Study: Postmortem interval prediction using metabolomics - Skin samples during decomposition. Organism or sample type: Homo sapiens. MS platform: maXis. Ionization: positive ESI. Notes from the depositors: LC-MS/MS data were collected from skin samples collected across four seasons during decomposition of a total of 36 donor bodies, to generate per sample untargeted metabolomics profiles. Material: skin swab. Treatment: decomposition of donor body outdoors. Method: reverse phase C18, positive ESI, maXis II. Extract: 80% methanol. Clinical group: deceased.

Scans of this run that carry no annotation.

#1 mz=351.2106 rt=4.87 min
{84.080, 49.6} {117.068, 48.9} {122.080, 54.7} {213.090, 51.1} {257.190, 48.9} {274.187, 60.4} {284.177, 49.6} {284.199, 51.1} {317.174, 53.2} {322.196, 82.0} {332.184, 71.2} {332.217, 57.6} {349.192, 54.7} {349.289, 100.0}

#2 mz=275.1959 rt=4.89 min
{101.054, 19.6} {152.096, 15.8} {159.113, 17.4} {161.123, 15.2} {163.152, 18.0} {177.126, 14.3} {185.045, 18.3} {185.141, 16.1} {189.123, 24.2} {205.153, 18.6} {213.173, 16.1} {235.123, 15.8} {241.184, 19.3} {275.196, 100.0}

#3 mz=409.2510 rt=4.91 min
{111.086, 2.6} {134.090, 3.2} {148.060, 4.3} {149.133, 2.9} {173.125, 2.2} {222.143, 4.0} {261.217, 3.8} {302.219, 3.0} {339.233, 2.4} {407.192, 3.6} {407.259, 2.5} {407.287, 2.5} {407.324, 5.8} {409.254, 100.0}

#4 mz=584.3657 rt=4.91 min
{272.220, 3.2} {337.101, 11.4} {337.228, 3.5} {338.105, 3.9} {399.200, 3.3} {406.300, 12.5} {407.303, 5.3} {452.299, 9.6} {453.311, 3.2} {566.364, 3.2} {569.289, 4.1} {582.307, 3.3} {582.357, 7.5} {584.367, 100.0}

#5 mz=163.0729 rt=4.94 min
{104.992, 6.5} {105.031, 24.7} {121.104, 10.6} {163.069, 100.0}

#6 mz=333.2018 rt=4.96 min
{95.082, 6.3} {97.104, 6.2} {121.105, 5.2} {149.056, 100.0} {150.065, 5.3} {151.063, 6.9} {159.095, 5.6} {167.090, 5.0} {189.110, 6.0} {208.185, 4.7} {243.218, 6.6} {281.891, 5.2} {331.178, 10.4} {331.204, 10.5}

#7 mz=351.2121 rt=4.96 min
{91.040, 8.2} {149.052, 17.7} {181.118, 10.9} {184.084, 9.0} {190.097, 9.6} {216.141, 9.0} {248.143, 8.2} {252.123, 8.5} {259.199, 9.7} {301.108, 11.3} {334.166, 9.9} {349.197, 36.4} {349.288, 9.1} {351.211, 100.0}

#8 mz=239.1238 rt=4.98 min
{81.056, 7.0} {85.064, 7.5} {95.088, 27.3} {105.029, 12.0} {106.033, 7.6} {109.094, 6.8} {127.073, 21.1} {163.021, 6.3} {163.075, 100.0} {164.072, 10.6} {171.098, 7.5} {181.012, 6.3} {189.084, 8.4} {223.163, 10.8}

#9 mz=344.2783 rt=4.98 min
{85.028, 7.4} {93.065, 4.1} {105.033, 14.8} {105.074, 4.1} {107.073, 5.0} {163.071, 73.5} {164.081, 15.5} {186.150, 5.2} {211.127, 4.5} {221.205, 7.1} {252.198, 4.1} {285.192, 5.1} {342.299, 5.0} {344.277, 100.0}

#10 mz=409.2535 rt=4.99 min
{96.087, 3.7} {148.056, 4.3} {186.148, 3.9} {223.136, 4.6} {227.127, 3.9} {261.223, 3.7} {293.213, 3.9} {305.144, 3.7} {383.800, 3.5} {390.316, 5.4} {392.253, 6.9} {407.221, 9.0} {407.307, 11.3} {409.251, 100.0}

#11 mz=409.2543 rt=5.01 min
{105.066, 4.5} {130.050, 5.2} {143.102, 5.5} {148.018, 4.2} {148.056, 8.4} {167.113, 3.9} {254.068, 4.2} {345.204, 5.3} {391.233, 4.8} {401.785, 3.9} {407.201, 11.6} {407.252, 12.3} {407.321, 11.5} {409.252, 100.0}

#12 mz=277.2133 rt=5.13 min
{95.083, 13.0} {99.080, 15.3} {105.067, 7.0} {109.097, 6.9} {113.084, 6.9} {117.095, 6.8} {131.080, 10.9} {141.125, 8.1} {161.122, 7.3} {243.202, 7.7} {259.148, 7.1} {259.202, 8.3} {261.221, 13.7} {277.213, 100.0}
